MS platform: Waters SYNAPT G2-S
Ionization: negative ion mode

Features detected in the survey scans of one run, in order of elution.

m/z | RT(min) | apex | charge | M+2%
860.551 | 9.96 | 6.6e2 | - | -
928.569 | 9.96 | 6.2e2 | - | -
632.355 | 9.96 | 5.8e2 | - | -
604.322 | 9.96 | 5.3e2 | - | -
882.535 | 9.96 | 5.2e2 | - | -
582.309 | 9.96 | 4.7e2 | - | -
902.511 | 9.98 | 1.6e3 | - | -
295.227 | 9.98 | 1.2e3 | - | -
324.199 | 9.98 | 6.1e2 | - | -
580.288 | 9.98 | 6.0e2 | - | -
477.303 | 9.98 | 5.1e2 | - | -
617.301 | 9.98 | 5.0e2 | - | -
462.203 | 9.98 | 4.9e2 | - | -
820.511 | 10.00 | 3.7e3 | 1 | 21
528.286 | 10.00 | 2.2e3 | - | -
532.297 | 10.00 | 1.0e3 | - | -
886.453 | 10.00 | 9.5e2 | - | -
772.512 | 10.00 | 8.8e2 | - | -
467.312 | 10.00 | 8.4e2 | - | -
829.478 | 10.00 | 8.3e2 | - | -
112.986 | 10.00 | 7.4e2 | - | -
251.130 | 10.00 | 4.7e2 | - | -
519.775 | 10.00 | 4.2e2 | - | -
595.289 | 10.00 | 4.2e2 | - | -
836.412 | 10.00 | 4.1e2 | - | -
608.315 | 10.02 | 4.0e3 | 1 | -
530.299 | 10.02 | 2.1e3 | - | -
680.244 | 10.02 | 1.5e3 | - | -
343.227 | 10.02 | 1.5e3 | - | -
834.526 | 10.02 | 1.5e3 | - | -
968.610 | 10.02 | 1.4e3 | - | -
610.265 | 10.02 | 1.2e3 | - | -
459.229 | 10.02 | 8.9e2 | - | -
832.527 | 10.02 | 6.6e2 | - | -
497.289 | 10.02 | 4.8e2 | - | -
697.353 | 10.03 | 3.3e3 | 1 | -
927.565 | 10.03 | 3.1e3 | - | -
684.244 | 10.03 | 1.7e3 | - | -
610.333 | 10.03 | 1.3e3 | - | -
282.120 | 10.03 | 7.4e2 | - | -
